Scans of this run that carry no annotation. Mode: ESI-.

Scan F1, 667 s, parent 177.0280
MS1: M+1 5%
117.0068 999
177.0287 597
115.0024 446
89.0117 336
87.0076 333
71.0126 289
59.0125 213
116.0061 110
73.0169 107
61.0168 84
88.0108 53
85.0281 36
143.8152 36
60.0161 35

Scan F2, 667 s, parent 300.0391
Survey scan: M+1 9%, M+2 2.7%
124.0063 999
175.0240 439
79.9562 305
115.0026 58
87.0074 32
157.1280 26
130.0498 23
234.0786 23
71.0128 22

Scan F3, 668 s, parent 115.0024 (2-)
87.0075 999
59.0124 186
94.7648 81
63.0713 72
61.1034 72
78.2974 68
58.8600 66
93.6557 65

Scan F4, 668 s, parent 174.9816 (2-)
115.0024 999
87.0075 525
71.0126 301
59.0126 232
73.0284 26
72.9919 25

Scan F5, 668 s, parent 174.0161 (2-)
174.0158 999
125.6835 403
51.3317 363
73.1108 363
51.3081 360
169.9923 343

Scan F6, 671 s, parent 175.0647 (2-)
115.0025 999
87.0076 477
71.0126 289
59.0126 210
72.9920 27
85.0284 23
73.0283 20

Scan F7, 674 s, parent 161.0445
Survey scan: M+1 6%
99.0440 999
57.0333 891
161.0448 387
101.0232 322
59.0126 216
93.0784 36
61.0348 33

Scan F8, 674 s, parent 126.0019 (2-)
81.9519 999
126.0019 863
81.9601 152
108.9755 24

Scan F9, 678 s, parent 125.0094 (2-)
79.9562 999
125.0105 627
80.9556 290

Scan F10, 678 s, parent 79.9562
79.9562 999
73.6667 11
69.2979 11
72.1627 11
67.2919 10

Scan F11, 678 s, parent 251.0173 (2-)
124.0063 999
126.0019 798
79.9562 293
81.9520 226
217.4028 53
81.9602 36
217.4282 32

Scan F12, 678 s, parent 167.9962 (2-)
124.0063 999
79.9562 382
187.0002 23
100.5604 22
157.1298 20

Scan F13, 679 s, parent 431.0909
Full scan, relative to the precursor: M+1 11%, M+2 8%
306.0767 999
124.0062 478
79.9561 305
143.0453 123
211.9447 103
128.0340 84
272.0883 73
254.0775 60
210.0872 58
211.9185 49
160.0064 46
179.0454 30
74.0235 30
288.0662 24

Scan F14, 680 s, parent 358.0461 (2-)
358.0462 999
200.0243 576
157.0134 65
218.5256 61
218.0339 59
139.0030 52
83.0124 51
175.0244 44
95.0129 36
279.3505 28
113.0228 26
67.0180 23
87.0078 23
85.0281 22

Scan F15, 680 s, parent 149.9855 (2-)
149.9858 999
87.9252 39
63.1573 37

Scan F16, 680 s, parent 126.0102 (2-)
81.9519 999
81.9600 147
108.9756 23

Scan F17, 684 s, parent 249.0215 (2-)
124.0062 999
79.9562 265
211.4606 49

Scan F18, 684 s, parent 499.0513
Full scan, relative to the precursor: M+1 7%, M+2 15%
124.0062 999
249.0219 683
79.9561 215
374.0364 91

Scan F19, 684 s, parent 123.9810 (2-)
79.9561 999
106.9797 25

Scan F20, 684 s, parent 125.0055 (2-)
79.9562 999
80.9556 277
80.9604 39

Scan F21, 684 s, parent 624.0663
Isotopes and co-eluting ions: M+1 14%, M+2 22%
124.0063 999
249.0219 525
499.0513 406
374.0365 272
79.9562 199

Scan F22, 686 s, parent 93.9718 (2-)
93.9718 999
79.9562 377
63.9612 363
62.4814 25
62.6781 25
85.1504 23
66.2854 23
85.7904 22
58.5900 21
112.3907 20

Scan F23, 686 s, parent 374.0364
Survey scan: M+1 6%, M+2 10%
124.0062 999
249.0220 288
79.9561 276
152.8593 32
265.2753 31
225.8638 28
279.3462 28
160.0213 26
129.9053 26
66.9170 25

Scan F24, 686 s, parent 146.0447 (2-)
102.0548 999
128.0344 473
128.0537 321
146.0451 234
110.0429 212
129.0380 127
126.0381 116
85.0473 96
138.2010 82
108.0279 80
72.8122 75
73.3402 72
100.0598 70
58.6212 68

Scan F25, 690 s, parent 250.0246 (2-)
124.0062 999
125.0105 619
79.9561 480
214.5145 210
80.9556 54
50.7488 20

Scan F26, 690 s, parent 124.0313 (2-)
79.9561 999

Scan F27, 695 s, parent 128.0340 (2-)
128.0342 999
69.8368 61
118.4471 48
92.1827 46
57.3571 46
93.6120 45
85.0877 42

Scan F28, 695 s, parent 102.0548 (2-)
102.0549 999
94.4092 81
91.8561 80
56.5670 80
115.4419 74
81.0941 68
64.9102 68

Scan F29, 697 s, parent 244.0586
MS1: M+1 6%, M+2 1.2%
96.9684 999
78.9578 811
60.9919 576
95.9604 272
217.1052 200
122.9844 151
152.0105 95
117.8385 37
199.0102 35
81.9524 32
138.9799 32

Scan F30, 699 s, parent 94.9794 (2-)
76.9688 999
94.9794 263

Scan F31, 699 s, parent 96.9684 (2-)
78.9578 999
96.9685 109

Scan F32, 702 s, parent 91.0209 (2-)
74.9896 999
93.0001 466
59.9662 135
91.0208 57
75.9610 42
94.5249 23
53.6689 22

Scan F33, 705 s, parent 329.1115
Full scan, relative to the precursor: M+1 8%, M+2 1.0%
146.0448 999
102.0548 131
128.0343 122
213.0695 122

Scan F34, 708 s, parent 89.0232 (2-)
89.0233 999
62.6770 79
68.5686 78
85.5653 76
87.1621 75
62.6807 73
50.8640 63

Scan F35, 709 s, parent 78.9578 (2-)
78.9578 999
88.3858 9
98.7238 8
62.6768 8
54.6950 7
90.0947 7

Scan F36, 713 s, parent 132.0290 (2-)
88.0392 999
132.0291 343
115.0025 269
71.0126 167
114.0185 54
72.0080 28

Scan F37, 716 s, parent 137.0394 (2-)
92.0463 999
137.0395 321
119.0160 241
74.0227 128
115.4426 62
55.2133 58
66.8666 56
71.7002 55
54.5647 53
98.4705 51
72.8438 51
69.0322 48

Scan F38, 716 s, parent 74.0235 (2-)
74.0235 999
78.2951 17
65.0750 15
65.2679 15
86.6048 15
55.2384 14

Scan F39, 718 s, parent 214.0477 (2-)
78.9579 999
214.0479 868
140.0107 609
152.9950 207
217.4929 53

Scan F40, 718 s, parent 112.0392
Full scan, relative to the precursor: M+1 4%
68.0494 999
107.0903 234
88.3910 224

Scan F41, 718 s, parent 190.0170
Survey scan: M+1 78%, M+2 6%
112.0393 999
68.0494 242
82.2076 29
52.4992 29

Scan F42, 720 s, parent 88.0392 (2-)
88.0392 999
54.9124 71
78.2918 64

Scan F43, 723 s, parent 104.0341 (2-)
74.0235 999
72.0077 452
104.0341 293
88.3854 59
70.5484 55
65.6178 53
73.4604 51
54.8339 50
78.0769 49

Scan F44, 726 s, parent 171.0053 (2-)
78.9579 999
171.0059 189
96.9685 46

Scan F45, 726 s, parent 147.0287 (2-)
129.0183 999
85.0280 511
57.0333 493
59.0127 395
103.0392 393
147.0288 317
161.4712 307
88.3848 278
54.9163 243
83.2088 224

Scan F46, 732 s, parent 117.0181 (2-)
73.0283 999
117.0184 165
99.0076 62
108.7115 29
61.5580 27
123.9433 27
105.9340 25
80.8721 25
78.9672 25
85.3359 25
80.2517 24

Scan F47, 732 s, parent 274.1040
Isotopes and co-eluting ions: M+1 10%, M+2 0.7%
128.0341 999
145.0608 873
256.0937 324
274.1042 297
238.0830 283
127.0502 148
194.0925 89
213.9821 88
212.1030 59
214.0082 50
84.0443 46
58.0286 32
109.0395 27
78.9577 26

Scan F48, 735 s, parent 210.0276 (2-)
78.9579 999
215.6358 74
96.9685 46

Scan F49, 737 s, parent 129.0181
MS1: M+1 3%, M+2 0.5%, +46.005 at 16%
85.0282 999
129.0182 557
115.4453 284
69.7632 253
94.4697 248
87.5863 243
88.3846 224
124.3351 221

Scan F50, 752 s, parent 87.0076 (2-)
87.0077 999
73.6359 201
78.2604 190

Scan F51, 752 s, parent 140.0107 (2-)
78.9579 999
140.0108 49
75.5470 22

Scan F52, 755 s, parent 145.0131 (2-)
101.0234 999
58.3639 596
156.3146 591
80.2573 555
113.4204 542
103.2766 514
114.0981 464

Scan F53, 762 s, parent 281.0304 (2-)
140.0107 999
78.9578 897
213.8675 98
213.8415 51

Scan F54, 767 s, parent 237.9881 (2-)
78.9579 999
96.9684 782
140.0108 652
176.9348 44
214.8238 32
214.7974 26
219.9771 23

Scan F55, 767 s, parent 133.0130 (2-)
115.0025 999
71.0126 549
133.0134 294
72.9919 139
93.3205 74
89.0230 73
62.6791 71
107.7966 59

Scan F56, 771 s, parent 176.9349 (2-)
78.9578 999
176.9352 277
158.9244 239

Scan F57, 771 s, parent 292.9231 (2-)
96.9684 999
194.9457 861
78.9578 724
176.9352 610
216.1797 63
216.2054 37
158.9248 22

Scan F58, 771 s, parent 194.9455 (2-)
96.9684 999
78.9578 625
176.9351 129
158.9244 47

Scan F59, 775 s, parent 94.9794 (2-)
76.9688 999
94.9794 254

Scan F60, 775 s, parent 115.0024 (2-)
71.0126 999
133.8862 248
122.7383 225
88.3861 221
68.5889 221
103.1423 197
61.2968 192
89.5820 185

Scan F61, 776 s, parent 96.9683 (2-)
78.9578 999
96.9684 99

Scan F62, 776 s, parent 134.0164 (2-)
116.0061 999
72.0160 402
134.0164 253
71.0127 160
72.9921 97
72.9426 91
149.2743 85
56.6599 84
80.5660 77
70.1079 75
56.7091 73
57.6869 68
59.6151 63

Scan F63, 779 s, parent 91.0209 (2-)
74.9896 999
93.0001 533
59.9661 180
91.0209 95
75.9608 75
66.5512 27
101.7394 25
78.2924 23
58.6560 22

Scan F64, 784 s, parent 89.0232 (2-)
89.0232 999
94.1265 91
50.0080 83
79.4774 76
52.7212 74

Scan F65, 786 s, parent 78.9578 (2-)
78.9578 999
62.9629 6

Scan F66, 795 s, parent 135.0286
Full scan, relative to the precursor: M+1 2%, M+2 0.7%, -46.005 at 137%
75.0076 999
135.0286 344
72.9918 117
59.0127 117
117.0076 102
89.0232 91
64.0731 75
125.9884 64
71.0125 63
52.9724 62

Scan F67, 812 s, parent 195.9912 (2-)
124.0062 999
152.0012 601
79.9562 491
106.9797 99
216.1353 80
195.9913 47
80.9639 39

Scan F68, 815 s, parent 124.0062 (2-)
79.9562 999
124.0063 782
88.3860 43
115.4417 40
69.8367 38
81.4491 37
92.1428 36
84.4420 31
79.4804 31
127.4859 30
106.9797 29

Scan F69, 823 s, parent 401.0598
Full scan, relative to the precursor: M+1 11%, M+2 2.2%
303.0835 999
285.0727 782
128.0342 638
96.9588 553
96.0079 487
212.2177 229
182.0452 178
146.0447 121
212.1921 111
58.0287 84
226.0339 75
155.0457 48
102.0551 37
226.2715 30

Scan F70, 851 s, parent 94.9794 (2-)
76.9688 999
94.9794 291

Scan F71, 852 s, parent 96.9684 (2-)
78.9578 999
96.9685 107
79.9561 27

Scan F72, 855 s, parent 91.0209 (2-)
74.9896 999
93.0002 518
59.9662 152
75.9610 67
91.0210 66
105.9218 24
96.0055 23
68.2085 22
50.5156 20

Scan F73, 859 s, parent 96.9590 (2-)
78.9578 999
96.9590 490
79.9561 52

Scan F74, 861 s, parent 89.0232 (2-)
89.0231 999
98.0858 161
64.7292 150
51.9584 146
66.3335 145
59.6325 138

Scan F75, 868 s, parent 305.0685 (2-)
143.0451 999
272.0887 993
128.0342 893
254.0779 438
179.0454 388
210.0884 370
74.0237 314
169.0614 143
160.0061 131
197.0547 129
86.0235 128
99.0551 123
305.0678 120
185.0551 103

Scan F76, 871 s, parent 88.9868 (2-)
60.9919 999
88.9867 513
62.6785 250
81.1378 219
56.1048 205
57.1196 188

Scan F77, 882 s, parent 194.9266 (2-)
96.9588 999

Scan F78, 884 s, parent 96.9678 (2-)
79.9562 999
78.9578 758

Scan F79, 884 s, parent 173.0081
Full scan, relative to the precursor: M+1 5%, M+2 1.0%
85.0283 999
129.0181 233
111.0078 94
173.0081 43
154.9473 24

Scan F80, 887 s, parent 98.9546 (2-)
98.9548 999
81.9519 123
81.9604 16
78.2921 9
80.9619 8
62.1791 8

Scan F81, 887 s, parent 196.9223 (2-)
96.9589 999
98.9549 819
98.9631 151
216.0920 49

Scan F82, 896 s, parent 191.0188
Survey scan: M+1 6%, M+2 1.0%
111.0076 999
87.0076 312
85.0283 186
191.0192 171
129.0189 51
57.0335 33
173.0088 30
67.0178 27

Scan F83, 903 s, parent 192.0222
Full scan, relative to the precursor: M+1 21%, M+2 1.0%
112.0110 999
192.0225 227
111.0077 215
88.0109 187
87.0076 169
86.0319 133
130.0217 73
85.0281 59
57.0334 41
174.0117 40
58.0367 36
157.1332 28
68.0210 25

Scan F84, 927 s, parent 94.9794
76.9688 999
94.9795 252

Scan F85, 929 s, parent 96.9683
78.9578 999
96.9683 79
79.9562 48

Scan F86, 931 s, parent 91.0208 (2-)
74.9896 999
93.0002 530
59.9661 169
91.0210 93
75.9611 67
72.2680 23

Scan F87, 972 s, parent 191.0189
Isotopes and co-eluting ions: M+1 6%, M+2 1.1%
111.0076 999
87.0076 301
85.0284 185
191.0190 172
129.0183 70
57.0333 43
67.0177 35
173.0078 32

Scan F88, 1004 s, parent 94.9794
76.9688 999
94.9794 261

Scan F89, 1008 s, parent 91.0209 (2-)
74.9895 999
93.0001 524
59.9661 174
91.0210 80
75.9610 45
100.5629 27
68.3631 27
88.2726 26
95.4030 23
93.9016 21
55.5693 21
62.5529 20

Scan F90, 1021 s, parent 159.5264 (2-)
59.0126 999
86.0235 728
172.0604 522
111.0077 508
146.0461 218
154.0509 209
128.0344 179
106.5317 164
303.4532 146
216.0509 140
102.0551 134
128.0709 106
128.5259 87
56.2738 77

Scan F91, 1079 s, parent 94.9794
76.9688 999
94.9794 236

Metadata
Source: Mus musculus
Mass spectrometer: Thermo Q Exactive HF hybrid Orbitrap
Run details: material: Retina; extract: 80% methanol; method: HILIC; SeQuant ZIC-pHILIC (150 x 2.1mm, 5um); strain: C57BL/6J; treatment: vehicle (PBS); time: postnatal day 10; health: normal control
Study: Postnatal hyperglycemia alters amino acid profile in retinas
